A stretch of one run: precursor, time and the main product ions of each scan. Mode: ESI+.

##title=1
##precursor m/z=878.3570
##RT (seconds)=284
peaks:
119.050 = 25;
147.045 = 89;
175.036 = 37;
177.055 = 51;
179.071 = 206;
205.051 = 75;
206.053 = 26;
207.066 = 265;
208.067 = 32;
221.081 = 999;
222.085 = 164;
223.059 = 48;
599.213 = 35;
600.219 = 26;
819.284 = 299;
820.292 = 113;
821.297 = 36;
878.359 = 624

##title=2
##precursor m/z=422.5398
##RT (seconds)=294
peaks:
112.990 = 142;
131.003 = 999;
149.013 = 668;
167.024 = 115

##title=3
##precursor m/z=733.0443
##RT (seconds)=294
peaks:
115.037 = 128;
131.004 = 190;
149.012 = 291;
377.019 = 449;
622.034 = 999;
623.034 = 214;
644.011 = 952;
645.015 = 157

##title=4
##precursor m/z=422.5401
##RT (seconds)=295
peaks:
98.976 = 204;
112.994 = 156;
131.002 = 999;
149.011 = 606;
247.930 = 145

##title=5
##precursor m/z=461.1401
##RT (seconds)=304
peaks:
242.066 = 999;
243.071 = 104;
244.058 = 102;
367.175 = 54

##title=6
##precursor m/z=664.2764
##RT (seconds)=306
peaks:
207.064 = 30;
277.123 = 25;
291.099 = 21;
305.114 = 26;
309.113 = 35;
337.110 = 33;
366.111 = 53;
367.113 = 21;
381.134 = 999;
382.139 = 287;
383.138 = 31;
399.141 = 28;
605.202 = 608;
606.204 = 195;
607.207 = 66;
622.029 = 22;
664.276 = 180

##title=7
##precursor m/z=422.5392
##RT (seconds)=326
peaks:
112.992 = 178;
131.002 = 999;
149.013 = 700;
167.026 = 260;
333.949 = 133;
351.957 = 121;
393.974 = 173

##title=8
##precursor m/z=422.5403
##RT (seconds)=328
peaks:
131.001 = 999;
149.014 = 872;
167.025 = 166;
413.978 = 155

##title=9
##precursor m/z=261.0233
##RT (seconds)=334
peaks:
98.975 = 54;
116.986 = 72;
131.002 = 962;
134.997 = 72;
149.013 = 999;
166.982 = 67;
167.025 = 186;
184.988 = 118

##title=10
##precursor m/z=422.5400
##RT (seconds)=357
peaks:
125.992 = 124;
131.002 = 844;
149.013 = 999;
167.024 = 353;
351.964 = 136

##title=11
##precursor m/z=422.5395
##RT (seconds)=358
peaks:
58.962 = 158;
131.002 = 999;
149.013 = 878;
167.024 = 212;
393.972 = 164

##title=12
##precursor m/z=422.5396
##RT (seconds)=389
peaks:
131.002 = 999;
149.014 = 933;
297.495 = 410;
307.489 = 318;
327.501 = 261

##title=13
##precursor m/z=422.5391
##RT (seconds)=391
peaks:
131.002 = 999;
149.012 = 951;
167.025 = 269;
349.172 = 198

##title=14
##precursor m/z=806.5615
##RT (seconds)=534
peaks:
86.098 = 63;
146.983 = 999;
184.074 = 239;
465.230 = 53;
502.319 = 66;
601.525 = 196;
602.522 = 165;
603.529 = 83;
623.501 = 692;
624.507 = 361;
625.514 = 74;
747.494 = 660;
748.496 = 308;
780.543 = 71;
804.556 = 79;
806.566 = 974

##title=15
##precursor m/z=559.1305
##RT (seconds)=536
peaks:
209.029 = 29;
223.064 = 88;
224.063 = 57;
225.044 = 56;
226.061 = 21;
227.036 = 38;
268.997 = 21;
285.009 = 21;
287.009 = 35;
299.062 = 57;
300.058 = 51;
301.063 = 58;
302.071 = 29;
356.072 = 26;
357.068 = 77;
358.071 = 28;
559.131 = 999

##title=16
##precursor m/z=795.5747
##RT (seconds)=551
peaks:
125.001 = 60;
146.983 = 269;
184.075 = 999;
185.079 = 74;
196.075 = 312;
220.042 = 32;
502.330 = 94;
504.343 = 49;
575.503 = 34;
597.488 = 37;
601.524 = 70;
602.517 = 36;
623.507 = 82;
624.503 = 75;
721.461 = 31;
747.493 = 152;
748.503 = 60;
780.553 = 78;
781.549 = 35;
784.585 = 161;
785.587 = 98;
786.595 = 35

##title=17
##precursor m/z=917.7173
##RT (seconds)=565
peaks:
184.074 = 470;
319.225 = 70;
597.485 = 41;
601.521 = 42;
637.482 = 96;
638.482 = 42;
780.552 = 54;
917.720 = 999

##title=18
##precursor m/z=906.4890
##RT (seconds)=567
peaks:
104.106 = 32;
184.074 = 83;
286.992 = 46;
289.983 = 33;
303.989 = 83;
305.981 = 999;
306.979 = 141;
307.983 = 58;
602.552 = 29;
605.545 = 46;
648.641 = 28;
806.570 = 28;
904.491 = 35;
906.491 = 505

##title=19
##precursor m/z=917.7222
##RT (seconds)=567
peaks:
146.982 = 29;
184.073 = 472;
185.070 = 35;
319.224 = 51;
597.484 = 62;
598.461 = 29;
599.500 = 33;
601.520 = 32;
603.526 = 35;
604.547 = 32;
637.484 = 62;
638.475 = 44;
639.481 = 36;
721.479 = 48;
780.557 = 33;
917.720 = 999

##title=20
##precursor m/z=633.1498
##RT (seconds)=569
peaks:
223.064 = 85;
224.063 = 54;
225.058 = 51;
226.044 = 21;
227.040 = 28;
282.049 = 22;
283.049 = 22;
285.009 = 40;
286.014 = 27;
287.008 = 47;
299.063 = 52;
300.059 = 48;
301.060 = 34;
355.070 = 88;
356.069 = 72;
357.069 = 134;
358.070 = 41;
360.027 = 27;
361.026 = 29;
373.105 = 30;
431.083 = 31;
633.150 = 999

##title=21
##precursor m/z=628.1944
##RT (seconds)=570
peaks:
223.065 = 518;
224.064 = 119;
225.043 = 186;
226.043 = 56;
266.999 = 114;
281.054 = 134;
285.010 = 307;
286.011 = 114;
297.084 = 69;
299.062 = 433;
300.062 = 142;
301.061 = 56;
341.020 = 62;
355.071 = 999;
356.071 = 351;
357.068 = 156;
359.029 = 181;
360.029 = 102;
361.030 = 67;
371.101 = 171;
429.088 = 95;
430.090 = 62

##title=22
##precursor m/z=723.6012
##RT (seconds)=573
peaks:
579.526 = 11;
723.601 = 999

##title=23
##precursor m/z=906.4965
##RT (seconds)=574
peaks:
146.984 = 27;
184.073 = 27;
286.988 = 73;
289.984 = 44;
303.989 = 48;
305.981 = 999;
306.984 = 184;
307.985 = 45;
601.519 = 36;
603.530 = 51;
605.554 = 25;
804.547 = 31;
806.562 = 31;
904.505 = 44;
906.493 = 460

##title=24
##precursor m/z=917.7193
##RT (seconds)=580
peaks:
184.076 = 215;
319.224 = 48;
325.001 = 20;
597.492 = 22;
598.493 = 22;
599.499 = 32;
603.521 = 19;
621.489 = 21;
623.495 = 22;
637.477 = 64;
638.491 = 35;
721.487 = 19;
780.553 = 52;
781.563 = 22;
806.565 = 25;
877.724 = 22;
917.720 = 999

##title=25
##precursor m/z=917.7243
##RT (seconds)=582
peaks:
184.076 = 280;
263.237 = 19;
319.226 = 46;
337.275 = 20;
599.501 = 27;
621.477 = 28;
637.480 = 95;
638.468 = 28;
638.501 = 32;
780.545 = 26;
877.724 = 33;
878.729 = 26;
917.719 = 999

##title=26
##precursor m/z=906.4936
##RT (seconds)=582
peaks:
104.108 = 39;
184.076 = 31;
286.990 = 30;
303.991 = 50;
305.982 = 999;
306.984 = 121;
307.980 = 57;
601.522 = 64;
602.523 = 38;
603.536 = 55;
605.557 = 44;
637.466 = 22;
904.496 = 43;
906.492 = 597

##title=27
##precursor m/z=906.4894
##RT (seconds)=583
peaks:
104.109 = 45;
286.989 = 44;
289.985 = 35;
303.988 = 45;
305.981 = 999;
306.982 = 179;
307.987 = 54;
601.526 = 32;
603.535 = 63;
604.547 = 33;
605.546 = 34;
637.484 = 28;
904.505 = 37;
906.492 = 534

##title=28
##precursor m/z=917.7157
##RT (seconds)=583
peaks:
121.104 = 29;
184.075 = 312;
185.080 = 22;
319.227 = 53;
597.489 = 38;
598.491 = 24;
599.495 = 32;
621.496 = 24;
637.478 = 68;
638.478 = 32;
780.546 = 65;
781.555 = 27;
877.726 = 27;
917.718 = 999

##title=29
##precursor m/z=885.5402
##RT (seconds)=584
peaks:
184.073 = 45;
265.008 = 21;
268.012 = 21;
283.019 = 999;
283.999 = 78;
284.021 = 67;
284.997 = 21;
285.024 = 29;
305.981 = 51;
306.983 = 35;
441.239 = 21;
601.519 = 38;
603.532 = 196;
604.539 = 92;
605.539 = 29;
625.517 = 56;
626.519 = 21;
885.544 = 310

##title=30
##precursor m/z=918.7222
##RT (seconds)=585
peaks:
184.074 = 316;
185.076 = 40;
319.226 = 106;
598.485 = 44;
599.501 = 44;
603.537 = 37;
621.484 = 57;
637.483 = 144;
638.484 = 94;
639.483 = 37;
780.548 = 84;
781.550 = 37;
806.563 = 41;
918.722 = 999

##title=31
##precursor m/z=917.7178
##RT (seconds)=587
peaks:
184.073 = 232;
185.077 = 24;
319.225 = 42;
597.483 = 42;
598.498 = 24;
599.496 = 21;
601.512 = 34;
617.509 = 21;
621.479 = 52;
622.481 = 21;
637.480 = 83;
638.482 = 32;
780.550 = 31;
917.720 = 999

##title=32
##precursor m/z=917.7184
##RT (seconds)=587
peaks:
184.074 = 202;
185.072 = 24;
262.229 = 18;
319.224 = 36;
597.490 = 26;
598.487 = 34;
599.516 = 50;
600.495 = 19;
601.518 = 24;
615.493 = 18;
621.486 = 44;
637.481 = 120;
780.551 = 30;
877.735 = 35;
878.731 = 25;
917.718 = 999

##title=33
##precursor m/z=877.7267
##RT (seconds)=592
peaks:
95.087 = 43;
184.074 = 44;
263.238 = 99;
305.982 = 526;
306.984 = 81;
337.274 = 52;
445.364 = 40;
499.383 = 45;
503.413 = 39;
505.437 = 38;
523.452 = 59;
541.457 = 77;
575.503 = 57;
577.522 = 84;
597.489 = 225;
598.484 = 62;
599.502 = 61;
603.534 = 233;
604.533 = 59;
806.558 = 77;
859.708 = 44;
877.727 = 999

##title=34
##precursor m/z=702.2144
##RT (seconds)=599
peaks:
223.064 = 527;
224.063 = 132;
225.044 = 290;
267.001 = 139;
281.053 = 162;
285.010 = 375;
297.084 = 108;
299.063 = 530;
300.064 = 123;
301.061 = 105;
341.019 = 119;
355.070 = 999;
356.071 = 374;
357.073 = 214;
359.028 = 377;
360.033 = 170;
371.102 = 288;
429.090 = 214;
430.090 = 127;
601.517 = 260;
602.523 = 107;
603.534 = 123

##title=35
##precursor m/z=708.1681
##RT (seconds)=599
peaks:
223.069 = 31;
224.068 = 52;
225.060 = 64;
281.051 = 37;
285.010 = 38;
287.002 = 33;
299.065 = 29;
300.069 = 29;
301.058 = 51;
313.279 = 31;
355.072 = 49;
356.073 = 37;
357.067 = 91;
358.070 = 92;
361.026 = 32;
373.100 = 37;
375.083 = 26;
430.085 = 29;
708.170 = 999

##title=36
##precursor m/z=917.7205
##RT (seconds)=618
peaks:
184.075 = 40;
243.214 = 9;
301.227 = 9;
319.225 = 49;
337.278 = 14;
597.488 = 35;
598.493 = 16;
599.505 = 27;
600.506 = 9;
601.526 = 13;
603.540 = 13;
615.502 = 15;
621.488 = 27;
622.496 = 9;
637.483 = 81;
638.482 = 29;
639.487 = 12;
746.631 = 23;
877.723 = 43;
878.740 = 14;
915.695 = 14;
917.720 = 999

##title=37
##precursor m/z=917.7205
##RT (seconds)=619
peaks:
184.074 = 61;
261.222 = 12;
263.242 = 11;
319.226 = 68;
320.230 = 13;
597.488 = 38;
598.496 = 28;
599.503 = 42;
600.506 = 18;
621.488 = 29;
622.484 = 13;
637.481 = 100;
638.481 = 47;
746.636 = 17;
747.636 = 13;
877.725 = 33;
878.727 = 25;
915.700 = 24;
917.718 = 999

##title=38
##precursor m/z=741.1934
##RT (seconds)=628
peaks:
147.067 = 124;
149.047 = 246;
167.056 = 261;
184.074 = 137;
225.045 = 298;
239.095 = 293;
281.053 = 245;
285.011 = 141;
299.063 = 999;
300.062 = 216;
301.058 = 158;
308.295 = 204;
339.289 = 142;
344.976 = 220;
355.070 = 297;
359.028 = 578;
360.029 = 144;
361.026 = 121;
415.037 = 325;
433.231 = 287;
603.533 = 441;
604.537 = 164

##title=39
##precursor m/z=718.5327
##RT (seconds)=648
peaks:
282.279 = 86;
306.282 = 71;
308.297 = 999;
309.298 = 153;
313.274 = 97;
577.514 = 122;
578.517 = 53;
601.516 = 100;
603.533 = 146;
623.500 = 60;
625.503 = 55

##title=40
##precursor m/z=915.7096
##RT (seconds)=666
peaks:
317.211 = 113;
599.507 = 38;
601.531 = 24;
617.504 = 17;
635.465 = 64;
636.475 = 36;
745.625 = 26;
746.630 = 21;
911.719 = 30;
912.747 = 34;
913.754 = 25;
915.704 = 999

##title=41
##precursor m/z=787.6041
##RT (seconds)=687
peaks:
125.002 = 42;
184.075 = 909;
185.075 = 55;
187.037 = 999;
188.042 = 102;
205.049 = 46;
507.408 = 42;
531.406 = 43;
623.552 = 155;
784.579 = 92;
785.552 = 103;
786.059 = 75;
787.598 = 574

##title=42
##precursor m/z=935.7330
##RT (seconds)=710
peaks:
317.211 = 68;
335.220 = 161;
565.388 = 63;
623.501 = 52;
635.471 = 63;
653.484 = 51;
682.517 = 71;
695.524 = 47;
714.509 = 65;
765.601 = 82;
766.604 = 91;
795.613 = 124;
796.633 = 65;
835.651 = 53;
847.644 = 999;
848.646 = 487;
849.651 = 103;
917.722 = 450;
918.724 = 252;
919.729 = 114;
933.720 = 96;
935.730 = 795

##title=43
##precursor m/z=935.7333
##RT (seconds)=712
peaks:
335.218 = 73;
601.516 = 60;
623.504 = 48;
635.459 = 48;
653.477 = 65;
682.505 = 55;
714.503 = 54;
766.614 = 107;
767.606 = 67;
783.602 = 55;
795.601 = 89;
796.617 = 73;
819.633 = 86;
835.630 = 58;
847.643 = 999;
848.641 = 590;
849.665 = 73;
917.719 = 592;
918.720 = 305;
919.720 = 119;
933.722 = 49;
935.730 = 626

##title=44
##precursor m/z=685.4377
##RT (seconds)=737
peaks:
685.435 = 999;
685.607 = 34

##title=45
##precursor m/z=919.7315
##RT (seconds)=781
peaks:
319.229 = 27;
637.483 = 34;
639.497 = 36;
640.502 = 32;
917.727 = 18;
919.733 = 999

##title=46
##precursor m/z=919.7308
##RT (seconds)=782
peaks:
319.227 = 25;
601.521 = 19;
637.478 = 46;
639.494 = 33;
640.503 = 19;
917.716 = 32;
919.736 = 999

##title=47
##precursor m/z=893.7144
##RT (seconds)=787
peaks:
319.230 = 37;
575.496 = 45;
576.501 = 35;
597.479 = 27;
598.487 = 28;
613.472 = 39;
637.494 = 74;
747.494 = 29;
807.569 = 33;
891.707 = 35;
893.724 = 999

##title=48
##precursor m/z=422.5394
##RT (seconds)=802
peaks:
98.978 = 397;
112.990 = 270;
131.005 = 794;
149.014 = 999;
167.021 = 335

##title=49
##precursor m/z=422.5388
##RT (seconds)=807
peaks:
112.994 = 341;
131.003 = 999;
149.012 = 735;
167.025 = 249;
264.909 = 234

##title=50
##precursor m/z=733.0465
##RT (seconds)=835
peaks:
115.036 = 94;
131.001 = 284;
149.011 = 206;
167.027 = 105;
377.019 = 518;
602.023 = 161;
622.031 = 999;
623.035 = 128;
644.010 = 803;
645.011 = 160

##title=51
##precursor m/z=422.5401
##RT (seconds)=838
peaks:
112.993 = 260;
131.003 = 999;
149.013 = 762;
167.022 = 380;
331.955 = 298

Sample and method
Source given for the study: food metagenome
Acquired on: maXis
Sample: material: wasabi_paste; food category: food_source_plant; setting: solid material, frozen; extract: ethanol-water (19:1); method: C18 reverse phase UHPLC, ESI positive, Bruker maXis impact HD
Dataset: GFOP - Food - Beverage - Data set 1
Tags: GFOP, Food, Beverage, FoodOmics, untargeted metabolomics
